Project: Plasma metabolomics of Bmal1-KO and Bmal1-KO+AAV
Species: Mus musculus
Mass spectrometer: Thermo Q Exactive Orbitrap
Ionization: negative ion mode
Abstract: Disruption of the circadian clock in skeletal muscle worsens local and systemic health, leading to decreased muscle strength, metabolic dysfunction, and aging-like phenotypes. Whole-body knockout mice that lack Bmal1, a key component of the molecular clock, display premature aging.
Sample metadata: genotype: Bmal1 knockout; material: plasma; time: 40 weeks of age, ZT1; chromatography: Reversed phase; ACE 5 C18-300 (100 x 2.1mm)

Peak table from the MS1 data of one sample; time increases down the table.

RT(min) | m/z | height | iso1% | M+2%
12.67 | 524.278 | 3.7e5 | 32 | 8
12.67 | 542.250 | 1.3e5 | 31 | -
12.68 | 476.275 | 1.1e5 | - | -
12.69 | 191.108 | 8.0e5 | 14 | -
12.69 | 580.286 | 2.9e5 | 28 | 7
12.70 | 361.238 | 1.0e5 | 26 | -
12.70 | 498.262 | 5.0e5 | 27 | -
12.70 | 556.325 | 1.1e5 | 26 | -
12.71 | 500.278 | 2.5e5 | 25 | -
12.71 | 307.116 | 1.6e5 | 17 | -
12.72 | 380.257 | 1.9e5 | 21 | -
12.72 | 195.139 | 1.0e5 | 15 | -
12.73 | 544.268 | 2.4e5 | 30 | 8
12.77 | 630.302 | 3.2e5 | 32 | 8
12.77 | 621.304 | 2.2e5 | 34 | 8
12.77 | 311.186 | 2.3e5 | 20 | -
12.77 | 283.152 | 1.5e5 | 14 | -
12.79 | 654.302 | 2.0e5 | 36 | 9
12.80 | 267.196 | 1.8e5 | 18 | -
12.81 | 450.262 | 5.0e5 | 22 | 5
12.82 | 269.212 | 1.6e5 | 17 | -
12.82 | 556.325 | 8.1e5 | 28 | 6
12.82 | 550.315 | 1.3e5 | 31 | -
12.84 | 307.152 | 3.8e5 | 19 | -
12.84 | 524.278 | 2.7e5 | 32 | -
12.85 | 500.278 | 1.6e5 | 26 | -
12.85 | 522.262 | 1.8e5 | 32 | -
12.86 | 361.163 | 4.1e5 | 20 | -
12.87 | 544.268 | 4.8e5 | 32 | 5
12.87 | 568.267 | 2.1e5 | 32 | 8
12.88 | 213.149 | 1.5e5 | 16 | -
12.88 | 363.182 | 1.1e5 | 23 | -
12.88 | 315.254 | 4.5e5 | 20 | 3
12.89 | 227.071 | 1.1e5 | 16 | -
12.89 | 536.299 | 1.3e5 | 28 | -
12.90 | 313.078 | 3.1e5 | 24 | 15
12.91 | 501.301 | 1.9e5 | 30 | 11
12.92 | 621.304 | 3.1e5 | 32 | 6
12.92 | 571.288 | 3.1e5 | 29 | 7
12.92 | 528.286 | 2.2e5 | 26 | 32
12.93 | 674.289 | 1.7e5 | 28 | 8
12.94 | 610.314 | 3.9e5 | 34 | -
12.94 | 457.332 | 2.2e5 | 33 | 7
12.96 | 163.113 | 1.1e5 | 13 | -
12.97 | 544.265 | 6.8e5 | 28 | 6
12.97 | 969.595 | 1.3e5 | 54 | 16
12.97 | 612.253 | 1.0e5 | 26 | -
12.98 | 363.181 | 1.0e5 | - | -
12.99 | 249.149 | 2.7e5 | 16 | -
13.00 | 526.316 | 1.8e5 | 29 | 7
13.00 | 636.251 | 1.2e5 | 28 | -
13.00 | 568.265 | 7.4e5 | 29 | 6
13.01 | 269.212 | 1.9e5 | 18 | -
13.01 | 592.265 | 8.3e5 | 31 | 5
13.01 | 213.149 | 1.6e5 | 13 | -
13.02 | 229.181 | 8.1e5 | 15 | 1
13.02 | 660.252 | 1.3e5 | 31 | 4
13.03 | 174.002 | 1.0e5 | - | -
13.03 | 263.165 | 4.2e5 | 18 | -
13.05 | 285.207 | 7.0e5 | 17 | 2
13.05 | 190.928 | 2.0e5 | 5 | -
13.05 | 315.254 | 8.8e5 | 21 | 3
13.08 | 700.305 | 1.7e5 | 25 | -
13.09 | 157.012 | 7.9e5 | 4 | -
13.09 | 193.035 | 1.1e5 | - | -
13.09 | 131.071 | 1.1e5 | - | -
13.10 | 554.302 | 4.6e5 | 29 | 32
13.10 | 293.212 | 1.7e5 | 22 | -
13.10 | 608.356 | 1.3e5 | 30 | -
13.10 | 504.306 | 4.8e5 | 31 | 8
13.10 | 656.317 | 3.8e5 | 40 | 9
13.11 | 243.196 | 1.7e5 | - | -
13.11 | 597.304 | 2.7e5 | 32 | -
13.11 | 578.301 | 1.3e5 | - | -
13.11 | 552.305 | 1.0e5 | - | -
13.12 | 528.307 | 1.7e5 | - | -
13.12 | 995.610 | 3.8e5 | 47 | 16
13.14 | 977.562 | 3.9e5 | 52 | 17
13.14 | 953.563 | 2.0e5 | 67 | 15
13.14 | 555.270 | 1.0e5 | - | -
13.14 | 544.265 | 6.4e5 | 27 | 7
13.14 | 592.265 | 4.7e5 | 34 | 8
13.14 | 569.268 | 1.9e5 | 21 | -
13.15 | 415.212 | 1.2e5 | - | -
13.15 | 568.265 | 6.3e5 | - | -
13.15 | 92.007 | 1.0e5 | - | -
13.16 | 531.272 | 1.3e5 | 27 | -
13.17 | 229.181 | 2.9e5 | 16 | -
13.18 | 507.273 | 5.3e5 | 26 | -
13.18 | 129.976 | 1.2e5 | - | -
13.18 | 174.956 | 7.3e5 | 4 | -
13.18 | 802.559 | 1.4e5 | 61 | 19
13.18 | 594.304 | 1.3e5 | 31 | -
13.19 | 158.978 | 2.8e5 | - | -
13.19 | 180.973 | 2.6e5 | 5 | -
13.19 | 248.960 | 2.0e5 | 5 | -
13.19 | 241.181 | 4.8e5 | 17 | -
13.19 | 850.561 | 1.2e5 | 53 | -
13.19 | 431.168 | 1.1e5 | 26 | -
13.20 | 157.012 | 6.3e5 | 5 | -
13.20 | 309.168 | 1.0e5 | 17 | -
13.21 | 680.318 | 9.0e5 | 38 | 9
13.21 | 363.181 | 4.1e5 | 21 | -
13.21 | 602.302 | 2.4e5 | 33 | 37
13.21 | 293.212 | 2.1e5 | 19 | -
13.21 | 656.316 | 5.6e5 | 35 | 8
13.21 | 578.301 | 2.0e5 | 29 | 31
13.21 | 529.308 | 1.3e5 | - | -
13.22 | 552.303 | 3.4e5 | 29 | -
13.23 | 528.304 | 4.7e5 | - | -
13.23 | 526.290 | 4.0e5 | 33 | -
13.23 | 293.176 | 2.8e5 | 21 | -
13.24 | 321.174 | 1.2e5 | - | -
13.25 | 431.244 | 4.5e5 | 28 | -
13.27 | 567.339 | 9.0e5 | 13 | -
13.27 | 434.236 | 1.0e5 | - | -
13.28 | 224.093 | 2.3e5 | 13 | -
13.28 | 608.356 | 1.3e5 | 40 | -
13.28 | 266.103 | 1.4e5 | - | -
13.28 | 429.301 | 1.2e5 | 30 | -
13.29 | 475.305 | 1.6e5 | 34 | -
13.29 | 556.300 | 2.1e5 | - | -
13.30 | 377.196 | 3.0e5 | 21 | -
13.30 | 386.236 | 2.4e5 | - | -
13.30 | 554.302 | 5.3e5 | 29 | -
13.30 | 309.174 | 4.8e5 | 17 | -
13.30 | 295.227 | 2.5e5 | - | -
13.32 | 277.144 | 3.2e5 | 20 | -
13.32 | 700.305 | 1.5e5 | 38 | 11
13.33 | 502.294 | 4.3e5 | 30 | -
13.33 | 277.180 | 3.7e5 | 23 | -
13.34 | 614.345 | 7.3e5 | 32 | 8
13.35 | 526.293 | 6.1e5 | 30 | -
13.37 | 271.228 | 3.6e5 | 19 | -
13.39 | 257.175 | 1.8e5 | 16 | -
13.40 | 229.181 | 1.4e5 | 15 | -
13.41 | 158.978 | 2.9e5 | - | -
13.41 | 180.973 | 3.1e5 | - | -
13.42 | 174.956 | 7.4e5 | - | -
13.42 | 353.200 | 3.9e5 | 19 | 5
13.42 | 248.960 | 2.6e5 | 6 | -
13.42 | 316.947 | 1.1e5 | - | -
13.44 | 102.956 | 1.3e5 | - | -
13.44 | 129.976 | 1.6e5 | - | -
13.45 | 550.351 | 1.6e5 | 28 | -
13.45 | 309.168 | 1.9e5 | 17 | -
13.46 | 682.333 | 1.4e5 | 38 | 9
13.46 | 526.293 | 6.1e5 | 31 | -
13.46 | 658.333 | 2.1e5 | 33 | 8
13.47 | 502.294 | 9.0e5 | 26 | -
13.47 | 552.273 | 1.2e5 | 31 | -
13.48 | 140.986 | 1.0e5 | - | -
13.48 | 397.226 | 2.1e5 | 21 | 6
13.48 | 277.192 | 1.6e5 | 19 | -
13.49 | 293.212 | 1.1e5 | 22 | -
13.49 | 227.165 | 1.1e5 | 14 | -
13.50 | 311.222 | 5.4e5 | 20 | -
13.51 | 157.012 | 6.8e5 | - | -
13.52 | 530.301 | 4.1e5 | 32 | 36
13.52 | 480.305 | 3.7e5 | 29 | -
13.52 | 676.305 | 1.7e5 | 38 | 12
13.52 | 441.254 | 1.0e5 | - | -
13.52 | 299.222 | 2.1e5 | 21 | -
13.54 | 947.610 | 4.7e5 | 53 | 15
13.55 | 385.200 | 1.3e5 | 23 | -
13.55 | 520.265 | 6.2e5 | 26 | -
13.58 | 271.228 | 4.4e5 | 19 | -
13.59 | 421.226 | 1.2e5 | 25 | -
13.60 | 726.321 | 1.0e5 | 34 | 13
13.60 | 377.196 | 3.0e5 | 24 | 5
13.60 | 580.317 | 1.6e5 | 45 | 38
13.60 | 530.325 | 1.3e5 | 18 | 7
13.60 | 658.333 | 6.8e5 | 35 | 8
13.61 | 312.172 | 4.1e5 | - | -
13.61 | 363.215 | 2.4e5 | 22 | -
13.62 | 243.196 | 1.8e5 | - | -
13.63 | 345.132 | 1.5e5 | 19 | -
13.63 | 190.928 | 3.7e5 | - | -
13.64 | 802.559 | 2.2e5 | 55 | -
13.65 | 850.559 | 2.4e5 | 53 | -
13.65 | 297.244 | 1.2e5 | 21 | -
13.66 | 676.305 | 1.5e5 | 34 | -
13.68 | 530.301 | 6.0e5 | 28 | -
13.69 | 532.298 | 2.1e5 | - | -
13.69 | 528.310 | 3.1e5 | 21 | -
13.69 | 247.134 | 1.1e5 | - | -
13.70 | 496.303 | 1.2e5 | - | -
13.71 | 445.258 | 1.1e5 | - | -
13.73 | 335.184 | 1.1e5 | - | -
13.73 | 267.196 | 6.2e5 | 17 | -
13.74 | 973.624 | 3.6e5 | 54 | 19
13.74 | 438.299 | 1.6e5 | 25 | -
13.76 | 546.283 | 1.0e5 | - | -
13.76 | 609.321 | 5.2e5 | 23 | -
13.78 | 319.228 | 1.1e5 | 26 | -
13.78 | 565.332 | 1.5e5 | - | -
13.78 | 676.305 | 1.7e5 | - | -
13.79 | 157.012 | 5.8e5 | - | -
13.81 | 377.196 | 2.9e5 | 24 | 5
13.81 | 248.960 | 1.4e5 | - | -
13.82 | 158.978 | 2.0e5 | - | -
13.82 | 180.973 | 2.1e5 | - | -
13.82 | 640.362 | 1.6e5 | 43 | 9
13.82 | 129.976 | 1.1e5 | - | -
13.83 | 528.309 | 2.2e5 | 32 | -
13.83 | 504.308 | 1.7e5 | 30 | -
13.83 | 616.361 | 3.0e5 | 36 | -
13.83 | 457.332 | 1.7e5 | 36 | 8
13.83 | 434.238 | 1.5e5 | 27 | -
13.84 | 455.317 | 2.1e5 | 31 | -
13.84 | 509.287 | 1.4e5 | - | -
13.84 | 599.320 | 8.0e5 | 32 | -
13.85 | 365.230 | 2.0e5 | 22 | -
13.85 | 433.236 | 1.6e5 | - | -
13.85 | 295.227 | 3.0e5 | 18 | -
13.86 | 271.228 | 7.7e5 | 18 | -
13.89 | 636.337 | 1.3e5 | - | -
13.90 | 556.317 | 5.2e5 | 32 | -
13.90 | 249.113 | 1.3e5 | - | -
13.90 | 506.320 | 8.4e5 | 30 | 5
13.91 | 277.144 | 1.1e5 | - | -
13.92 | 558.316 | 1.7e5 | - | -
13.93 | 702.321 | 1.5e5 | 30 | -
13.94 | 864.576 | 1.4e5 | 46 | 14
13.94 | 411.215 | 3.8e5 | 25 | 5
13.96 | 616.361 | 8.0e5 | 34 | 8
13.97 | 608.317 | 1.7e5 | - | -
13.97 | 388.253 | 1.2e5 | 22 | -
13.99 | 165.041 | 5.2e5 | - | -
13.99 | 313.238 | 1.9e5 | 21 | -
13.99 | 504.309 | 4.0e5 | 31 | -
14.00 | 243.196 | 5.3e5 | 15 | -
14.01 | 592.361 | 8.7e5 | 32 | 5
14.01 | 840.577 | 1.6e5 | 47 | 15
14.02 | 455.203 | 1.8e5 | 23 | -
14.05 | 174.956 | 4.7e5 | - | -
14.06 | 293.179 | 4.9e5 | - | -
14.06 | 158.978 | 2.1e5 | - | -
14.07 | 466.293 | 2.2e5 | 27 | 4
14.07 | 267.160 | 1.1e5 | 17 | -
14.07 | 257.131 | 2.1e5 | 16 | 34
14.09 | 241.181 | 1.1e5 | 12 | -
14.11 | 358.202 | 2.7e5 | 23 | 3
14.12 | 345.243 | 3.3e5 | 25 | 4
14.12 | 291.160 | 1.3e5 | - | -
14.15 | 552.367 | 7.9e5 | 31 | -
14.17 | 660.349 | 3.9e5 | 36 | 7
14.20 | 270.134 | 1.9e5 | - | -
14.21 | 321.243 | 5.2e5 | 22 | 3
14.21 | 257.212 | 1.5e5 | 18 | -
14.22 | 299.259 | 1.8e5 | 18 | -
14.26 | 622.333 | 3.0e5 | 33 | 9
14.26 | 293.212 | 2.3e5 | 19 | -
14.29 | 271.228 | 2.4e5 | 17 | -
14.30 | 269.212 | 1.4e5 | 19 | -
14.30 | 291.160 | 1.5e5 | 20 | -
14.37 | 295.227 | 1.8e5 | 19 | -
14.37 | 180.973 | 2.6e5 | - | -
14.37 | 337.205 | 2.0e5 | 21 | -
14.39 | 235.170 | 2.2e5 | 15 | -
14.39 | 480.309 | 7.4e5 | 27 | 5
14.40 | 580.361 | 3.4e5 | 34 | -
14.41 | 269.212 | 4.2e5 | 18 | -
14.43 | 299.259 | 1.9e5 | 20 | -
14.47 | 295.227 | 1.4e5 | 19 | -
14.48 | 381.231 | 1.2e5 | 20 | -
14.48 | 802.559 | 4.0e5 | - | -
14.48 | 377.269 | 1.2e5 | 24 | -
14.48 | 231.931 | 1.1e5 | - | -
14.50 | 102.956 | 1.4e5 | - | -
14.51 | 321.243 | 1.8e5 | 21 | -
14.51 | 129.976 | 2.0e5 | - | -
14.51 | 506.325 | 1.6e5 | 27 | 6
14.52 | 316.947 | 1.0e5 | - | -
14.53 | 852.568 | 1.5e5 | - | -
14.54 | 248.960 | 2.3e5 | - | -
14.54 | 299.259 | 3.5e5 | 20 | -
14.54 | 803.563 | 2.0e5 | - | -
14.57 | 347.259 | 6.9e5 | 24 | 3
14.60 | 548.296 | 5.4e5 | 26 | 6
14.60 | 737.521 | 1.2e5 | - | -
14.60 | 397.259 | 3.6e5 | 23 | 3
14.60 | 387.230 | 1.4e5 | 22 | 32
14.61 | 736.519 | 2.4e5 | - | -
14.64 | 558.333 | 1.8e5 | 34 | 36
14.65 | 636.349 | 6.8e5 | 32 | 8
14.65 | 508.335 | 1.2e5 | 25 | -
14.65 | 704.335 | 1.1e5 | 34 | -
14.66 | 295.227 | 5.9e5 | 20 | -
14.67 | 299.259 | 2.8e5 | 20 | -
14.70 | 506.325 | 4.2e5 | 30 | -
14.76 | 190.928 | 8.9e5 | 4 | 9
14.76 | 850.560 | 7.6e5 | 51 | -
14.76 | 594.377 | 5.1e5 | 32 | 8
14.76 | 857.519 | 2.0e5 | - | -
14.76 | 800.544 | 1.7e5 | 49 | -
14.76 | 297.243 | 1.4e5 | 18 | -
14.77 | 129.056 | 1.5e5 | - | -
14.77 | 157.087 | 1.3e5 | 9 | -
14.77 | 102.948 | 1.2e5 | - | -
14.77 | 205.159 | 3.1e5 | 16 | -
14.78 | 134.865 | 1.5e5 | - | -
14.80 | 704.334 | 1.4e5 | 36 | -
14.81 | 558.334 | 5.1e5 | - | -
14.83 | 466.329 | 3.7e5 | 26 | -
14.84 | 509.338 | 2.7e5 | - | -
14.84 | 560.330 | 1.7e5 | - | -
14.85 | 559.338 | 1.5e5 | - | -
14.85 | 508.335 | 8.9e5 | - | -
14.88 | 249.186 | 2.1e5 | 17 | -
14.90 | 239.060 | 3.1e5 | - | -
14.91 | 704.335 | 1.2e5 | - | -
14.91 | 165.041 | 1.0e5 | - | -
14.92 | 373.259 | 2.5e5 | 21 | -
14.93 | 347.186 | 3.7e5 | 21 | 4
14.93 | 596.383 | 3.5e5 | - | -
14.95 | 662.364 | 2.5e5 | 33 | 8
14.99 | 447.275 | 6.0e5 | 29 | 5
15.02 | 275.201 | 3.2e5 | 19 | -
15.02 | 174.956 | 1.3e5 | - | -
15.04 | 297.243 | 2.1e5 | 21 | -
15.06 | 249.149 | 5.3e5 | 15 | -
15.06 | 263.165 | 2.6e5 | 16 | -
15.06 | 132.868 | 1.6e5 | - | -
15.12 | 413.246 | 1.2e5 | 26 | 38
15.13 | 423.275 | 6.5e5 | 27 | 5
15.17 | 297.243 | 2.4e5 | 23 | -
15.19 | 271.228 | 4.0e5 | 19 | -
15.20 | 620.392 | 1.7e5 | 35 | -
15.21 | 746.511 | 1.3e5 | 28 | -
15.21 | 187.097 | 1.3e5 | 9 | -
15.22 | 187.134 | 1.3e5 | 13 | -
15.22 | 269.212 | 1.4e5 | 17 | -
15.24 | 361.202 | 4.0e5 | 22 | 5
15.25 | 251.201 | 2.1e5 | 19 | -
15.26 | 554.382 | 1.8e5 | - | -
15.27 | 449.291 | 3.0e5 | 27 | 6
15.29 | 367.227 | 1.0e5 | 33 | -
15.35 | 489.277 | 6.5e5 | 31 | 6
15.35 | 883.534 | 1.3e5 | - | -
15.36 | 405.301 | 1.5e5 | 27 | -
15.38 | 389.246 | 3.7e5 | 23 | 34
15.39 | 297.243 | 2.1e5 | 22 | -
15.41 | 369.204 | 5.9e5 | 24 | 3
15.41 | 325.217 | 5.0e5 | 23 | -
15.41 | 347.258 | 1.1e5 | 24 | -
15.51 | 800.544 | 2.4e5 | 52 | -
15.52 | 220.147 | 1.4e5 | 14 | -
15.54 | 425.291 | 1.8e5 | - | -
15.54 | 345.204 | 8.7e5 | 22 | 3
15.54 | 413.192 | 1.7e5 | 22 | -
15.54 | 423.148 | 1.4e5 | 23 | 30
15.54 | 362.195 | 1.1e5 | 23 | -
15.54 | 577.423 | 1.0e5 | 37 | 10
15.55 | 323.222 | 2.3e5 | 20 | -
15.61 | 745.550 | 2.4e5 | - | -
15.61 | 277.182 | 1.0e5 | 20 | -
15.66 | 803.563 | 1.8e5 | - | -
15.67 | 848.544 | 1.2e5 | - | -
15.67 | 748.569 | 3.7e5 | 28 | -
15.67 | 585.343 | 1.3e5 | 38 | 9
15.68 | 271.228 | 1.0e5 | - | -
15.69 | 747.566 | 8.1e5 | - | -
15.69 | 802.559 | 3.8e5 | - | -
15.75 | 239.060 | 3.0e5 | - | -
15.75 | 313.078 | 1.2e5 | 27 | 16
15.75 | 744.563 | 1.2e5 | - | -
15.76 | 248.960 | 2.1e5 | - | -
15.76 | 824.544 | 1.9e5 | 49 | -
15.81 | 463.207 | 3.5e5 | - | -
15.81 | 373.238 | 2.7e5 | 28 | -
15.81 | 474.286 | 1.4e5 | 21 | -
15.81 | 423.220 | 1.0e5 | 36 | -
15.81 | 677.454 | 6.1e5 | 47 | 14
15.81 | 283.242 | 2.9e5 | 20 | -
15.81 | 385.190 | 1.7e5 | - | -
15.81 | 412.211 | 2.1e5 | - | -
15.81 | 473.163 | 1.2e5 | - | -
15.82 | 363.209 | 5.4e5 | 24 | 35
15.82 | 473.282 | 4.2e5 | - | -
15.83 | 886.552 | 1.2e5 | - | -
15.83 | 833.518 | 1.9e5 | - | -
15.88 | 227.201 | 3.8e5 | 14 | -
15.88 | 295.189 | 1.9e5 | 17 | -
15.90 | 375.275 | 4.9e5 | 23 | 5
15.90 | 365.246 | 2.0e5 | 21 | 32
15.92 | 371.220 | 2.4e5 | 24 | -
15.95 | 157.012 | 2.6e5 | 5 | -
15.95 | 830.589 | 1.2e5 | - | -
15.96 | 248.960 | 2.1e5 | 6 | -
15.99 | 171.102 | 1.3e5 | 10 | -
16.00 | 321.204 | 7.4e5 | 19 | -
16.00 | 389.192 | 1.4e5 | 20 | -
16.01 | 299.223 | 1.8e5 | 23 | -
16.02 | 609.510 | 2.2e5 | 44 | 11
16.04 | 403.296 | 2.6e5 | - | -
16.04 | 349.238 | 4.8e5 | 21 | -
16.04 | 885.549 | 2.0e5 | - | -
16.04 | 440.212 | 1.0e5 | - | -
16.05 | 697.442 | 1.2e5 | - | -
